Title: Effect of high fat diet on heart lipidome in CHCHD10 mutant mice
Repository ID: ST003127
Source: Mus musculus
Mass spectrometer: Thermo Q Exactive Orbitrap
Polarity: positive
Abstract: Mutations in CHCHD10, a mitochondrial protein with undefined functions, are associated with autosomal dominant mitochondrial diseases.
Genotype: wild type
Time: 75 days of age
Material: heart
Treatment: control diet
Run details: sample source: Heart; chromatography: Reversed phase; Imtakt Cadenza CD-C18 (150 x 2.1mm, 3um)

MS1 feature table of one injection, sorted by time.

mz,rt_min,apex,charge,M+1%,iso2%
816.5537,19.92,1.5e6,1,50,-
537.5692,19.92,1.2e6,-,-,-
667.5287,19.92,1.0e6,1,48,-
832.5827,19.92,7.1e5,1,61,-
858.5966,19.92,6.1e5,1,59,-
772.5221,19.92,5.2e5,-,-,-
818.5961,19.92,3.8e5,-,-,-
553.3892,19.92,3.1e5,-,-,-
665.6290,19.92,2.9e5,-,-,-
574.4869,19.92,2.2e5,-,-,-
804.5886,19.94,3.0e6,1,54,16
798.5397,19.94,1.3e6,1,64,-
876.6453,19.94,1.1e6,1,68,-
736.5853,19.94,9.3e5,1,54,27
712.5869,19.94,5.8e5,1,59,-
775.6036,19.94,5.6e5,-,-,-
815.5359,19.94,4.4e5,-,-,-
921.5907,19.94,3.8e5,-,-,-
892.6094,19.94,3.2e5,-,-,-
606.5429,19.94,2.8e5,-,-,-
857.5847,19.94,2.6e5,-,-,-
852.6457,19.96,2.7e6,1,56,19
849.5964,19.96,1.2e6,1,54,-
818.6392,19.96,1.2e6,-,-,-
584.5608,19.96,8.2e5,-,-,-
865.5723,19.96,6.7e5,1,73,-
936.6319,19.96,3.1e5,-,-,-
724.5638,19.96,2.8e5,-,-,-
612.1816,19.96,2.3e5,-,-,-
914.7212,19.96,2.3e5,-,-,-
827.6185,19.98,9.8e5,1,38,-
830.5659,19.98,7.9e5,1,47,-
895.5740,19.98,7.5e5,1,64,-
871.6560,19.98,4.6e5,-,-,-
928.7384,19.98,2.8e5,1,87,-
808.5830,20.00,4.2e6,1,46,-
685.4354,20.00,4.1e5,1,48,-
915.7262,20.00,2.2e5,-,-,-
701.4087,20.00,2.2e5,-,-,-
511.4715,20.00,2.2e5,-,-,-
822.5378,20.02,1.2e6,1,41,-
816.5263,20.02,1.1e6,1,56,25
1155.8019,20.02,1.0e6,1,86,36
704.5941,20.02,7.4e5,1,41,-
600.5323,20.02,5.3e5,-,-,-
819.6433,20.02,4.8e5,-,-,-
730.6091,20.02,3.9e5,-,-,-
997.6817,20.02,2.8e5,-,-,-
716.5294,20.02,2.4e5,-,-,-
520.5084,20.02,2.3e5,-,-,-
879.6945,20.02,2.3e5,-,-,-
885.6704,20.02,2.2e5,-,-,-
731.5765,20.04,1.6e6,1,23,-
742.5355,20.04,1.6e6,1,51,-
710.5704,20.04,1.6e6,1,56,-
578.5502,20.04,1.3e6,1,45,-
560.5396,20.04,1.2e6,1,43,-
540.5332,20.04,9.7e5,1,42,-
751.5629,20.04,8.8e5,-,-,-
896.6478,20.04,5.7e5,1,45,-
1177.7823,20.04,4.2e5,1,54,-
717.5891,20.04,3.6e5,-,-,-
856.5829,20.04,3.6e5,-,-,-
637.5552,20.04,3.5e5,-,-,-
764.5192,20.04,3.2e5,1,48,-
715.5266,20.04,3.1e5,-,-,-
990.7436,20.04,2.5e5,-,-,-
1025.7362,20.04,2.3e5,-,-,-
600.5063,20.06,1.1e6,-,-,-
833.6032,20.06,5.6e5,-,-,-
579.5337,20.06,3.9e5,1,54,-
912.7433,20.06,3.5e5,1,55,-
624.5709,20.06,3.2e5,-,-,-
1012.7249,20.06,2.5e5,-,-,-
832.5224,20.06,2.4e5,-,-,-
857.6804,20.06,2.4e5,-,-,-
758.5091,20.06,2.4e5,-,-,-
741.3906,20.06,2.3e5,-,-,-
806.5677,20.08,1.5e6,-,-,-
890.6622,20.08,1.0e6,1,61,-
898.7278,20.08,2.2e5,-,-,-
793.6123,20.10,3.1e6,1,78,-
605.5505,20.10,2.2e6,1,31,-
822.5990,20.10,1.9e6,-,-,-
784.5250,20.10,1.5e6,1,51,19
788.6737,20.10,9.8e5,-,-,-
791.5383,20.10,7.3e5,-,-,-
855.6573,20.10,5.5e5,-,-,-
670.5610,20.10,4.1e5,1,59,-
806.5077,20.10,2.7e5,-,-,-
830.5158,20.10,2.2e5,-,-,-
1180.7759,20.12,8.7e5,1,72,38
1163.7495,20.12,8.2e5,1,76,35
1185.7304,20.12,7.7e5,1,63,-
1156.7668,20.12,4.2e5,1,67,34
1134.7870,20.12,4.1e5,1,68,-
847.6890,20.12,3.4e5,-,-,-
964.7291,20.12,3.1e5,-,-,-
614.4822,20.12,2.5e5,-,-,-
1193.7747,20.12,2.5e5,-,-,-
806.6428,20.14,3.3e5,-,-,-
886.6272,20.14,2.5e5,-,-,-
1145.7407,20.14,2.5e5,-,-,-
337.2731,20.16,1.8e6,1,21,-
853.6785,20.16,1.2e6,1,39,-
932.7024,20.16,1.2e6,1,59,23
954.6840,20.16,1.2e6,1,69,19
767.5784,20.16,8.7e5,1,58,-
669.5438,20.16,6.6e5,-,-,-
878.6610,20.16,6.0e5,1,59,-
713.5807,20.16,3.6e5,-,-,-
691.5261,20.18,1.9e6,1,53,16
707.5009,20.18,8.6e5,-,-,-
708.5102,20.18,7.0e5,-,-,-
716.5574,20.18,3.9e5,1,60,-
824.6121,20.20,2.8e6,1,50,-
821.6500,20.20,2.5e6,-,-,-
783.6314,20.20,9.5e5,1,45,-
614.5537,20.20,6.7e5,1,44,-
536.1649,20.20,5.9e5,1,43,-
888.6442,20.20,4.6e5,-,-,-
655.4694,20.22,1.7e6,1,40,-
872.7163,20.22,1.1e6,1,54,-
700.5677,20.22,6.1e5,1,41,-
1108.7701,20.22,4.6e5,1,72,-
314.2764,20.22,3.5e5,-,-,-
579.4380,20.22,3.1e5,-,-,-
715.6747,20.22,2.6e5,-,-,-
827.6610,20.22,2.6e5,-,-,-
685.2640,20.22,2.5e5,-,-,-
639.4952,20.24,4.3e6,1,42,10
813.6822,20.24,3.8e6,1,56,13
805.6753,20.24,3.0e6,1,49,12
681.4840,20.24,2.4e6,1,43,13
617.5133,20.24,1.8e6,1,40,-
563.4644,20.24,1.1e6,1,31,-
558.5087,20.24,9.8e5,-,-,-
523.4715,20.24,6.1e5,-,-,-
799.6047,20.24,5.6e5,-,-,-
338.3413,20.24,4.5e5,-,-,-
1130.7515,20.24,4.3e5,1,88,-
524.4751,20.24,3.8e5,-,-,-
835.6653,20.24,2.5e5,-,-,-
728.6015,20.24,2.3e5,1,39,-
822.6363,20.26,2.4e6,1,61,-
756.6330,20.26,2.0e6,1,47,15
605.4540,20.26,7.0e5,1,32,-
738.6229,20.26,6.0e5,1,57,-
361.2731,20.26,3.4e5,-,-,-
660.9516,20.26,2.4e5,-,-,-
643.5288,20.28,2.0e6,1,52,-
589.4796,20.28,1.7e6,1,40,-
750.5592,20.28,1.6e6,-,-,-
549.4872,20.28,1.4e6,1,37,-
853.6452,20.28,4.7e5,-,-,-
285.2419,20.28,4.0e5,-,-,-
1006.8123,20.28,3.0e5,-,-,-
880.6126,20.28,2.8e5,-,-,-
387.2890,20.28,2.5e5,-,-,-
584.5244,20.29,4.2e6,1,37,8
1171.7538,20.29,4.2e6,1,72,29
625.5192,20.29,5.6e5,1,46,-
757.5926,20.29,2.6e5,-,-,-
724.5139,20.29,2.3e5,-,-,-
825.6855,20.31,1.7e6,1,56,15
736.5868,20.31,1.7e6,1,52,16
852.5862,20.31,1.6e6,1,61,20
923.2909,20.31,5.5e5,1,86,73
563.5506,20.31,3.9e5,-,-,-
567.4975,20.31,2.8e5,-,-,-
741.5427,20.31,2.5e5,-,-,-
696.5750,20.31,2.2e5,-,-,-
697.3644,20.33,1.8e6,1,32,-
794.6439,20.33,7.9e5,-,-,-
311.2575,20.33,7.2e5,1,12,-
769.5890,20.33,2.2e5,-,-,-
922.2893,20.35,5.2e5,-,-,-
526.2924,20.35,3.4e5,-,-,-
782.6499,20.35,2.3e5,-,-,-
916.6780,20.37,2.9e6,1,58,25
876.6828,20.37,1.3e6,1,56,-
854.6616,20.37,5.3e5,-,-,-
1197.7699,20.37,3.4e5,-,-,-
385.2733,20.37,2.7e5,-,-,-
664.5737,20.39,3.1e5,-,-,-
842.5443,20.41,1.9e6,1,56,21
627.5341,20.41,7.6e5,1,53,-
905.7086,20.41,5.4e5,1,63,-
818.5420,20.41,5.0e5,1,50,-
742.5750,20.41,3.7e5,-,-,-
914.7217,20.41,2.5e5,1,70,-
821.6497,20.43,4.4e6,1,50,13
848.5531,20.43,1.5e6,1,55,-
770.6029,20.43,1.4e6,1,38,-
825.5560,20.43,3.3e5,-,-,-
570.5272,20.43,2.6e5,-,-,-
872.6495,20.43,2.5e5,-,-,-
797.6236,20.43,2.4e5,-,-,-
712.5866,20.45,1.7e6,1,55,-
672.5558,20.45,4.4e5,1,60,-
847.6364,20.45,2.9e5,-,-,-
753.6368,20.45,2.3e5,-,-,-
864.5279,20.45,2.3e5,-,-,-
890.6628,20.47,2.5e6,1,53,-
530.5295,20.47,1.5e6,1,34,-
1170.0495,20.47,3.2e5,1,100,-
1181.0386,20.49,3.6e6,1,76,32
575.5031,20.49,3.3e6,1,38,11
667.6705,20.49,2.3e6,1,45,15
653.6545,20.49,2.2e6,1,44,13
1132.0937,20.49,2.0e6,1,92,34
313.2733,20.49,2.0e6,1,26,-
624.6036,20.49,1.2e6,1,38,16
639.6364,20.49,7.2e5,1,53,-
264.2681,20.49,7.0e5,-,-,-
593.5146,20.49,6.4e5,1,62,-
684.5796,20.49,3.9e5,-,-,-
733.5170,20.49,2.2e5,-,-,-
631.4695,20.51,3.1e6,1,42,11
550.6282,20.51,1.3e6,1,41,-
717.5420,20.51,5.5e5,1,68,-
652.5872,20.51,2.5e5,-,-,-
337.2732,20.53,3.1e6,1,24,-
822.5998,20.53,1.4e6,1,49,-
962.7856,20.53,3.0e5,-,-,-
814.5352,20.53,2.6e5,-,-,-
619.5295,20.55,2.5e6,1,45,10
339.2889,20.55,2.1e6,1,25,-
678.6028,20.55,4.5e5,1,59,-
553.3893,20.55,4.3e5,-,-,-
603.5246,20.55,4.0e5,-,-,-
538.5192,20.55,3.0e5,-,-,-
826.6629,20.57,2.2e6,1,45,-
972.7341,20.57,8.4e5,1,70,27
664.5888,20.57,8.3e5,1,63,18
994.7153,20.57,8.0e5,1,67,28
1158.1097,20.57,6.1e5,1,88,48
652.6707,20.57,4.4e5,-,-,-
808.6568,20.57,2.6e5,-,-,-
1180.0912,20.59,2.7e6,1,87,41
718.6102,20.59,1.5e6,1,50,-
618.5818,20.59,6.3e5,1,48,-
600.5709,20.59,5.3e5,1,58,-
850.5688,20.59,4.8e5,1,62,-
726.4890,20.59,3.1e5,-,-,-
624.2357,20.61,3.2e6,1,64,43
828.5862,20.61,2.9e6,1,48,-
630.5217,20.61,2.7e6,1,42,22
693.6860,20.61,1.2e6,1,58,14
679.6706,20.61,1.1e6,1,51,-
556.5451,20.61,5.8e5,1,34,-
1184.1242,20.61,5.5e5,1,110,-
719.5438,20.61,4.3e5,-,-,-
665.6547,20.61,4.1e5,-,-,-
820.5829,20.61,3.5e5,-,-,-
685.4357,20.61,3.5e5,-,-,-
563.5518,20.61,2.2e5,-,-,-
798.6004,20.63,1.9e6,1,43,7
665.5111,20.63,1.8e6,1,47,-
636.6024,20.63,1.5e6,1,37,9
650.6190,20.63,8.8e5,1,37,-
744.6249,20.63,7.0e5,-,-,-
714.5858,20.63,6.3e5,-,-,-
640.5643,20.63,4.6e5,-,-,-
682.4876,20.63,4.5e5,-,-,-
849.5992,20.63,3.9e5,1,58,-
809.6151,20.63,3.6e5,-,-,-
844.5597,20.63,2.2e5,-,-,-
660.5559,20.65,3.8e6,1,50,-
968.6996,20.65,3.6e6,1,56,17
691.5264,20.65,3.6e6,1,45,14
946.7178,20.65,3.3e6,1,64,21
707.5008,20.65,1.3e6,1,62,20
864.6458,20.65,9.8e5,-,-,-
644.5963,20.65,6.5e5,-,-,-
923.6079,20.65,5.2e5,1,64,-
984.6741,20.65,4.2e5,-,-,-
1121.9961,20.65,2.6e5,-,-,-
646.5246,20.65,2.5e5,-,-,-
800.6495,20.67,4.2e6,1,55,11
892.6778,20.67,2.6e6,1,56,18
726.5407,20.67,9.3e5,1,39,-
824.5540,20.67,6.0e5,-,-,-
928.7070,20.67,5.1e5,-,-,-
874.6990,20.67,4.1e5,-,-,-
666.5797,20.67,3.6e5,-,-,-
715.6744,20.67,3.5e5,-,-,-
837.1447,20.67,2.6e5,-,-,-
893.6242,20.67,2.2e5,-,-,-
920.6417,20.69,1.4e6,1,51,21
854.6030,20.69,1.2e6,1,63,-
814.7488,20.69,9.4e5,-,-,-
903.6536,20.69,8.5e5,1,61,-
818.5472,20.69,6.6e5,1,43,-
1022.7498,20.69,5.5e5,1,99,-
626.5859,20.69,4.7e5,1,47,-
669.5442,20.69,3.6e5,1,59,-
715.5886,20.69,3.2e5,-,-,-
897.6359,20.69,2.7e5,-,-,-
753.5594,20.71,1.1e6,-,-,-
836.1674,20.71,8.1e5,-,-,-
747.6081,20.71,5.4e5,-,-,-
812.6128,20.72,3.1e6,-,-,-
744.2060,20.72,5.3e5,-,-,-
816.7272,20.72,5.1e5,-,-,-
918.6926,20.72,2.3e5,-,-,-
775.6688,20.74,1.2e6,-,-,-
872.6353,20.74,1.1e6,1,52,38
876.6820,20.74,1.0e6,1,70,-
776.6725,20.74,9.9e5,-,-,-
738.6003,20.74,7.1e5,1,63,-
828.6900,20.74,6.8e5,1,50,-
865.6470,20.74,5.6e5,-,-,-
866.6610,20.76,3.1e6,1,53,-
1191.7794,20.76,2.3e6,1,80,-
819.6937,20.76,1.7e6,1,41,-
796.6322,20.76,3.0e5,-,-,-
642.5450,20.78,4.1e6,1,43,-
385.2731,20.78,2.6e6,1,30,-
645.5435,20.78,9.2e5,1,37,-
647.5019,20.78,7.6e5,-,-,-
625.5176,20.78,7.5e5,-,-,-
822.6549,20.78,7.1e5,2,75,-
770.6497,20.78,5.8e5,1,64,-
802.6767,20.78,5.1e5,1,61,-
634.6190,20.78,4.3e5,-,-,-
792.6788,20.78,4.2e5,-,-,-
648.6317,20.78,2.8e5,-,-,-
588.5567,20.80,3.4e6,1,43,9
839.6968,20.80,1.6e6,1,57,-
345.3265,20.80,8.6e5,-,-,-
845.7205,20.80,3.2e5,-,-,-
672.5083,20.80,2.8e5,-,-,-
569.5402,20.82,2.2e6,-,-,-
1193.7883,20.82,6.4e5,-,-,-
1197.0853,20.82,6.1e5,-,-,-
868.6095,20.82,5.6e5,-,-,-
728.5561,20.82,4.0e5,-,-,-
849.6210,20.82,3.8e5,-,-,-
851.6735,20.82,3.0e5,-,-,-
678.5279,20.82,2.2e5,-,-,-
868.6769,20.84,2.9e6,1,57,21
1198.0883,20.84,2.3e6,1,32,-
609.5332,20.84,2.0e6,-,-,-
668.5605,20.84,1.7e6,1,48,-
787.5703,20.84,1.2e6,-,-,-
633.6172,20.84,7.5e5,-,-,-
706.5731,20.84,6.7e5,-,-,-
997.7377,20.84,4.1e5,-,-,-
807.6412,20.84,2.6e5,-,-,-
627.5158,20.86,3.2e6,1,30,-
732.5860,20.86,2.3e6,1,48,11
846.6205,20.86,2.0e6,1,46,29
877.6380,20.86,1.3e6,1,44,-
800.6734,20.86,6.3e5,-,-,-
647.6300,20.86,5.3e5,-,-,-
673.5136,20.86,4.9e5,1,42,-
886.5863,20.86,3.8e5,-,-,-
871.6182,20.86,3.8e5,-,-,-
573.5559,20.86,2.8e5,-,-,-
783.6089,20.88,2.5e6,1,29,6
894.6272,20.88,1.6e6,1,54,36
810.1503,20.88,1.2e6,1,22,-
732.6249,20.88,5.8e5,1,70,-
490.4253,20.88,5.2e5,-,-,-
832.5824,20.88,3.1e5,-,-,-
614.4834,20.88,3.0e5,-,-,-
1188.7513,20.88,2.9e5,-,-,-
695.5176,20.88,2.7e5,-,-,-
1190.7658,20.88,2.1e5,-,-,-
762.6370,20.90,7.4e5,1,45,-
996.7337,20.90,7.4e5,-,-,-
1165.7631,20.90,5.5e5,1,68,-
624.5557,20.90,3.5e5,-,-,-
867.6089,20.90,3.0e5,-,-,-
736.5441,20.90,2.1e5,-,-,-
778.5720,20.92,2.5e6,1,58,-
1182.7921,20.92,4.8e5,1,57,-
568.5662,20.94,1.5e6,1,36,-
904.6784,20.94,5.4e5,1,52,-
800.5538,20.94,5.2e5,1,40,-
1173.7678,20.94,4.2e5,1,70,-
603.5324,20.94,4.0e5,-,-,-
590.5474,20.94,3.4e5,-,-,-
798.5389,20.94,2.2e5,-,-,-
591.5510,20.94,2.2e5,-,-,-
733.5174,20.96,4.2e5,1,54,-
615.4960,20.96,3.4e5,-,-,-
921.6452,20.96,2.4e5,-,-,-
712.5857,20.98,2.8e6,1,64,-
717.5417,20.98,1.3e6,1,53,21
997.3084,20.98,4.5e5,1,66,57
742.6178,20.98,4.0e5,-,-,-
627.5350,21.00,4.0e6,1,48,11
644.5610,21.00,2.9e6,1,50,11
649.5163,21.00,2.6e6,1,46,-
653.5502,21.00,1.3e6,1,58,14
670.5765,21.00,1.2e6,1,38,16
675.5323,21.00,9.7e5,1,41,-
832.6203,21.00,8.3e5,1,53,-
